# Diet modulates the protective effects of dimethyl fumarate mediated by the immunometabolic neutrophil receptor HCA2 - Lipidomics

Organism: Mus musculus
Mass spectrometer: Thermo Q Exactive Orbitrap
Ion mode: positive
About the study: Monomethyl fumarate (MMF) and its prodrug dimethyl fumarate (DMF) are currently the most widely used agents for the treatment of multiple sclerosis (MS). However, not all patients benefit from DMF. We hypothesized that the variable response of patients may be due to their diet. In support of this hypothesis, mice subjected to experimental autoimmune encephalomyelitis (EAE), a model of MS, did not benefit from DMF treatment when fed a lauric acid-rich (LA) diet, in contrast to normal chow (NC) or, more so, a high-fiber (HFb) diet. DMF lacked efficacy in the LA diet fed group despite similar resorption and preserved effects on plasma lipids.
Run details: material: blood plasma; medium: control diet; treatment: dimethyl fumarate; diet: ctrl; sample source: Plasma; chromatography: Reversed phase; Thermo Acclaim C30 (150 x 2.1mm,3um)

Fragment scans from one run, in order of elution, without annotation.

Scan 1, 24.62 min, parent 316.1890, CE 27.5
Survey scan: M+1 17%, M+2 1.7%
(89.9834, 3) / (91.9495, 5) / (91.9547, 4)
(316.1893, 100)

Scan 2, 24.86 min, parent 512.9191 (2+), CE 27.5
(87.0412, 44) / (91.9483, 48) / (91.9528, 100)
(93.6107, 45) / (150.0708, 51) / (179.4998, 52)
(236.8094, 62) / (238.8704, 58) / (622.2926, 55)
(641.3788, 57) / (782.4008, 55)

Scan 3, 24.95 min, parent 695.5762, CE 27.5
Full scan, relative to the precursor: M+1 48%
(91.9525, 100) / (145.9245, 31) / (239.2899, 37)
(324.3539, 30) / (327.2302, 87)

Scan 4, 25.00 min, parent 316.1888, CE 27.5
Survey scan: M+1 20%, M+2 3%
(91.9494, 4) / (93.1074, 3) / (168.1895, 3)
(256.2648, 4) / (316.1893, 100)

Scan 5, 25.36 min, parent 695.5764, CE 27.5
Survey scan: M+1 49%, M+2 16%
(83.9275, 46) / (91.9511, 70) / (221.2079, 44)
(327.2292, 100) / (695.5802, 72)

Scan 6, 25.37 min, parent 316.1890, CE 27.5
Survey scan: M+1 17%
(77.0372, 3) / (91.9518, 4) / (92.9441, 3)
(244.1444, 5) / (271.9203, 3) / (292.7596, 4)
(316.1895, 100)

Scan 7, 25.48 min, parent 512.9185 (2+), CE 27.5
(76.3692, 34) / (84.4102, 34) / (91.9525, 100)
(110.4520, 38) / (113.8478, 33) / (127.3476, 36)
(138.4708, 38) / (162.1801, 42) / (271.4445, 37)
(385.7274, 37) / (410.7780, 41) / (672.9841, 43)
(746.9937, 50) / (887.0053, 43) / (894.1046, 49)
(912.2376, 47)

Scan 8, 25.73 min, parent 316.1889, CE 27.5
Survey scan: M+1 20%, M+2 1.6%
(91.9510, 4) / (138.0839, 3) / (256.2644, 3)
(260.1264, 4) / (316.1892, 100)

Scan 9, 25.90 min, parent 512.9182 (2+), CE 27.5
(91.9509, 100) / (133.5602, 36) / (197.3796, 41)
(226.9531, 42) / (240.9680, 41) / (294.6536, 38)
(383.9956, 41) / (745.6669, 42)

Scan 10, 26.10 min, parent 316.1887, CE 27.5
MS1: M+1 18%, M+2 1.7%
(64.0075, 3) / (91.9533, 4) / (201.0431, 3)
(218.8496, 3) / (256.2645, 5) / (316.1894, 100)

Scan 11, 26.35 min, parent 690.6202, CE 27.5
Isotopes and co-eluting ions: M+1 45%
(91.9504, 100) / (129.0018, 32) / (147.8240, 32)
(209.2151, 30) / (286.7219, 32) / (316.9971, 36)

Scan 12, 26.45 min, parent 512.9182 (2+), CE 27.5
(77.1917, 49) / (91.9510, 100) / (252.1530, 45)
(262.1053, 44) / (297.2325, 48) / (374.3853, 41)
(489.5473, 47) / (539.0971, 46)

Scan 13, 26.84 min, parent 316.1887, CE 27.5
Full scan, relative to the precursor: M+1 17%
(51.0146, 2) / (56.9051, 2) / (86.9036, 3)
(91.9510, 8) / (105.0990, 3) / (126.1686, 3)
(200.7806, 3) / (244.1444, 4) / (256.2647, 4)
(260.1264, 4) / (287.1161, 3) / (316.1893, 100)

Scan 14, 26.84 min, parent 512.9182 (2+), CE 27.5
(79.1822, 35) / (91.8947, 37) / (91.9482, 51)
(91.9533, 100) / (97.5526, 36) / (103.7251, 40)
(107.2669, 44) / (111.5759, 42) / (121.9435, 38)
(162.4695, 40) / (201.9576, 38) / (314.8118, 36)
(786.0427, 39) / (826.2625, 43)

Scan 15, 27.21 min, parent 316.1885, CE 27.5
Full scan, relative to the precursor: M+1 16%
(57.0812, 3) / (91.9504, 5) / (107.8599, 3)
(142.0614, 3) / (197.8347, 3) / (256.2635, 6)
(260.1249, 3) / (316.1893, 100)

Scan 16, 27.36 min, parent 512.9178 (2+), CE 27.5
(81.6470, 40) / (89.0600, 37) / (91.9534, 100)
(121.4164, 41) / (130.8026, 39) / (376.2866, 53)
(455.6862, 49)

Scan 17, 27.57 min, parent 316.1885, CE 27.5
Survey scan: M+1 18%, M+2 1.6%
(65.0058, 3) / (91.9512, 4) / (110.1364, 3)
(116.1075, 3) / (256.2639, 3) / (260.1270, 6)
(310.8574, 4) / (311.1910, 4) / (316.1894, 100)

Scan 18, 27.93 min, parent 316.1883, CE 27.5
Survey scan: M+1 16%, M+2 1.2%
(68.0615, 3) / (91.9532, 3) / (256.2656, 6)
(308.7943, 3) / (316.1892, 100)

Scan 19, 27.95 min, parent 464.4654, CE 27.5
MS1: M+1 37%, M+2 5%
(68.0535, 10) / (70.0969, 10) / (91.9508, 19)
(103.9144, 8) / (162.8167, 10) / (403.1690, 10)
(444.7393, 11) / (464.4651, 100)

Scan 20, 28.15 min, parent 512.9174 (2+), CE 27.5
(74.5472, 62) / (78.9588, 63) / (82.6840, 65)
(85.0480, 71) / (89.4086, 61) / (107.9769, 71)
(132.8932, 71) / (141.6880, 70) / (142.6590, 80)
(158.9652, 100) / (160.5100, 74) / (206.9802, 69)
(469.3376, 70) / (520.5015, 70) / (621.3374, 76)

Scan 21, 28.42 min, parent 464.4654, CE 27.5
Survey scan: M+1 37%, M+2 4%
(58.0639, 9) / (91.9500, 20) / (94.0347, 8)
(280.1418, 11) / (375.1303, 10) / (464.4663, 100)

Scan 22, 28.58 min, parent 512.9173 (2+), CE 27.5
(75.8641, 35) / (76.5381, 39) / (78.4469, 37)
(91.9486, 48) / (91.9534, 100) / (95.6635, 39)
(125.9901, 39) / (151.2868, 43) / (171.9558, 40)
(182.0182, 44) / (213.7725, 43) / (244.2805, 45)
(356.6518, 45) / (397.3976, 42)

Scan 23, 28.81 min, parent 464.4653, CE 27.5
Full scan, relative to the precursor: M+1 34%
(91.9511, 19) / (120.0835, 6) / (252.9761, 7)
(322.8520, 7) / (464.4666, 100)

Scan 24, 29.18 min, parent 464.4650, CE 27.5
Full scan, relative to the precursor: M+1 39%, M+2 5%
(53.9898, 5) / (55.9061, 6) / (75.9800, 7)
(91.9489, 14) / (91.9539, 11) / (146.8230, 6)
(464.4662, 100)

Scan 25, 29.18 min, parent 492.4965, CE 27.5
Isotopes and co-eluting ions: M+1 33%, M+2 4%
(90.1283, 7) / (91.9522, 20) / (121.9459, 8)
(255.7752, 9) / (492.4973, 100)

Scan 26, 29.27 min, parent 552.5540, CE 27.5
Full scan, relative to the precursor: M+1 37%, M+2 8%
(182.8634, 3) / (422.8170, 3) / (460.9750, 3)
(492.4975, 100)

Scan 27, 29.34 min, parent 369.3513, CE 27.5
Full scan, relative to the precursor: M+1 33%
(52.0500, 23) / (91.9509, 60) / (121.1028, 28)
(127.8838, 29) / (153.8351, 34) / (158.8489, 37)
(160.8942, 31) / (161.1339, 45) / (182.8722, 36)
(271.7346, 29) / (310.2007, 30) / (329.9715, 34)
(369.3533, 100)

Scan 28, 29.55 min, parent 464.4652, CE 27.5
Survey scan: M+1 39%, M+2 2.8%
(67.0406, 5) / (91.9515, 14) / (102.9320, 5)
(129.8293, 5) / (450.5365, 5) / (464.4660, 100)

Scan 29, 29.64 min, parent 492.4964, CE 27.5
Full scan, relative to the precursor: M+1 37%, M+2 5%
(91.9515, 30) / (98.9947, 8) / (136.1253, 8)
(197.8907, 8) / (492.4984, 100)

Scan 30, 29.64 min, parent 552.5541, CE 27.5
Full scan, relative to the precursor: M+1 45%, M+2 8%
(91.9544, 5) / (173.7846, 3) / (492.4973, 100)
(492.5697, 5)

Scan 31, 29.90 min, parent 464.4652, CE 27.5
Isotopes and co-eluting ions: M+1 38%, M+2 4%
(51.0394, 5) / (62.9066, 6) / (105.0658, 5)
(123.0627, 6) / (168.0118, 6) / (276.0937, 7)
(312.7341, 6) / (464.4662, 100)

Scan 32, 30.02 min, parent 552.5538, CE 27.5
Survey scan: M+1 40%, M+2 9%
(91.9527, 6) / (405.4968, 3) / (478.8651, 3)
(492.4977, 100)

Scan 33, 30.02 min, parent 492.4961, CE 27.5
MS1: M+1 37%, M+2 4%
(91.9520, 19) / (188.2059, 9) / (196.7678, 9)
(259.1445, 10) / (369.8918, 11) / (492.4964, 100)

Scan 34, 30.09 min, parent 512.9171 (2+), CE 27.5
(88.0081, 42) / (89.1776, 43) / (91.9487, 61)
(91.9538, 100) / (94.7686, 55) / (94.8303, 39)
(95.8955, 40) / (99.8006, 39) / (113.8540, 46)
(123.1334, 46) / (135.1767, 43) / (143.8778, 47)

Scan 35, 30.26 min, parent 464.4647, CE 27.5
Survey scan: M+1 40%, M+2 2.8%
(50.9720, 5) / (91.9478, 7) / (91.9531, 12)
(331.0715, 7) / (340.2768, 8) / (345.3838, 7)
(407.8338, 7) / (464.4661, 100)

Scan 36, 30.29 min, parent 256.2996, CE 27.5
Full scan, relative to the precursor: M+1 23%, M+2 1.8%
(60.0812, 2) / (256.3006, 100)

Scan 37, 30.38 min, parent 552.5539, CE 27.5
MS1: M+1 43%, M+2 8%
(91.9533, 6) / (492.4978, 100)

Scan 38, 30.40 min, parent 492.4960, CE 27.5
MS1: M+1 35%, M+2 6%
(59.9199, 8) / (59.9930, 7) / (83.0695, 9)
(85.8928, 8) / (91.9513, 22) / (115.0068, 8)
(214.0623, 10) / (257.0285, 8) / (268.0119, 11)
(492.4970, 100)

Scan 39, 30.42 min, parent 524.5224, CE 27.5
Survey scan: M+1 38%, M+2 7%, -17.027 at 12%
(91.9515, 6) / (405.8367, 3) / (464.4661, 100)
(464.5320, 5)

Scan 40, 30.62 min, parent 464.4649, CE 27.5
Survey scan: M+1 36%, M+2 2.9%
(66.9348, 4) / (71.9403, 4) / (91.9524, 8)
(171.2089, 4) / (287.0303, 5) / (334.2948, 5)
(398.2785, 5) / (464.4653, 100)

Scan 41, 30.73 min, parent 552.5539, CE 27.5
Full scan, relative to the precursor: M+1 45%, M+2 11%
(91.9499, 6) / (492.4977, 100)

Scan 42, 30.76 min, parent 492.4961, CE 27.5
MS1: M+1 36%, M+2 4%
(51.0125, 6) / (91.9484, 8) / (91.9532, 9)
(123.8291, 6) / (286.2978, 7) / (487.9089, 7)
(492.4976, 100)

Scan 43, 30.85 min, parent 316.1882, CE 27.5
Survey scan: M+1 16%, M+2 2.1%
(75.9785, 3) / (91.9528, 9) / (256.2653, 4)
(260.1288, 4) / (316.1894, 100)

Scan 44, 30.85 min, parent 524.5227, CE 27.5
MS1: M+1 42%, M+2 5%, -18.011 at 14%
(91.9530, 4) / (464.4658, 100)

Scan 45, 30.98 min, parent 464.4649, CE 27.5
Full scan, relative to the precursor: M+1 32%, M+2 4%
(91.9508, 12) / (205.0202, 6) / (298.3079, 5)
(343.3168, 6) / (464.4662, 100)

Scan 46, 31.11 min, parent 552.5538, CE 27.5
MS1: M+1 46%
(54.7215, 5) / (492.4972, 100)

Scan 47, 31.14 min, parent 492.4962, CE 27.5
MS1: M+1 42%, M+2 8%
(91.9498, 11) / (116.9781, 7) / (209.9978, 6)
(492.4989, 100)

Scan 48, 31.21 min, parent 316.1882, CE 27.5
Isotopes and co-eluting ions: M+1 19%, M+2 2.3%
(56.9092, 2) / (91.9527, 3) / (99.9550, 3)
(138.1791, 3) / (188.8112, 3) / (245.0310, 3)
(256.2645, 4) / (316.1891, 100)

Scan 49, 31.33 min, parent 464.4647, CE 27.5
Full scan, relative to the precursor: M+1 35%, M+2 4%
(82.9601, 4) / (91.9492, 6) / (91.9545, 10)
(135.9740, 5) / (381.7982, 6) / (464.4665, 100)

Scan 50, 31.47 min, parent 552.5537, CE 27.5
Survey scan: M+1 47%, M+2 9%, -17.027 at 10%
(91.9499, 5) / (492.4974, 100) / (492.5698, 5)

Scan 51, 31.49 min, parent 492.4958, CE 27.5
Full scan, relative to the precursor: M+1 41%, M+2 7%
(54.9437, 5) / (56.0439, 5) / (77.0351, 6)
(91.9507, 12) / (246.9866, 7) / (279.7102, 6)
(289.8798, 6) / (492.4977, 100)

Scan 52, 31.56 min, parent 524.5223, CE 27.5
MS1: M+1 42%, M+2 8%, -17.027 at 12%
(336.8052, 4) / (464.4663, 100)

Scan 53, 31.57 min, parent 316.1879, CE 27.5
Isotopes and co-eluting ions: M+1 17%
(91.9530, 4) / (126.1347, 4) / (159.8470, 4)
(260.1266, 5) / (300.0052, 4) / (316.1890, 100)

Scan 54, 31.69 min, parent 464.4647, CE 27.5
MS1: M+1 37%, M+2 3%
(59.9037, 4) / (91.9499, 8) / (198.8768, 4)
(464.4667, 100)

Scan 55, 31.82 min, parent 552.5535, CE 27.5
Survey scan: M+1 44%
(91.9501, 5) / (492.4979, 100)

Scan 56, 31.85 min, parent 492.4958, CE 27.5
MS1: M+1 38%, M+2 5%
(52.9571, 5) / (57.9841, 6) / (65.0382, 6)
(78.8762, 5) / (91.9510, 17) / (105.1452, 5)
(177.1319, 7) / (221.8133, 6) / (475.3149, 7)
(492.4969, 100)

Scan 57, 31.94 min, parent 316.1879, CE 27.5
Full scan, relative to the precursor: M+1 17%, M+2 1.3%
(57.9960, 3) / (75.1014, 3) / (91.9512, 10)
(97.1218, 4) / (119.8691, 3) / (125.0256, 3)
(264.7712, 3) / (306.9045, 3) / (316.1891, 100)

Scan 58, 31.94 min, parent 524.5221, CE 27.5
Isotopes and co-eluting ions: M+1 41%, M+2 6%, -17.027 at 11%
(91.9517, 5) / (464.4662, 100)

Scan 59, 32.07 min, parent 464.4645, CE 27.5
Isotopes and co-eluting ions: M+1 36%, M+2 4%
(91.9507, 8) / (97.9128, 4) / (139.0450, 5)
(172.0493, 5) / (211.1257, 5) / (361.9056, 5)
(362.2136, 5) / (365.2792, 5) / (464.4654, 100)

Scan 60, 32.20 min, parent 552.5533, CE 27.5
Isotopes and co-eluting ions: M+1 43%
(91.9518, 6) / (492.4973, 100) / (492.5702, 4)

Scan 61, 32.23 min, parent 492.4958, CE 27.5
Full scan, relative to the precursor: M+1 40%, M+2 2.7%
(53.9993, 5) / (81.8918, 5) / (84.0161, 5)
(91.9526, 10) / (139.0693, 5) / (141.8927, 5)
(468.6532, 6) / (492.4980, 100)

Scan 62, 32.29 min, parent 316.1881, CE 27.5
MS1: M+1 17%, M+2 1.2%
(91.9515, 6) / (173.2221, 3) / (181.1349, 3)
(189.1859, 3) / (260.1258, 4) / (316.1895, 100)

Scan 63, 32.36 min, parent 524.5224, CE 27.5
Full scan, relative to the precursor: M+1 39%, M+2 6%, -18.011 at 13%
(91.9536, 4) / (464.4661, 100)
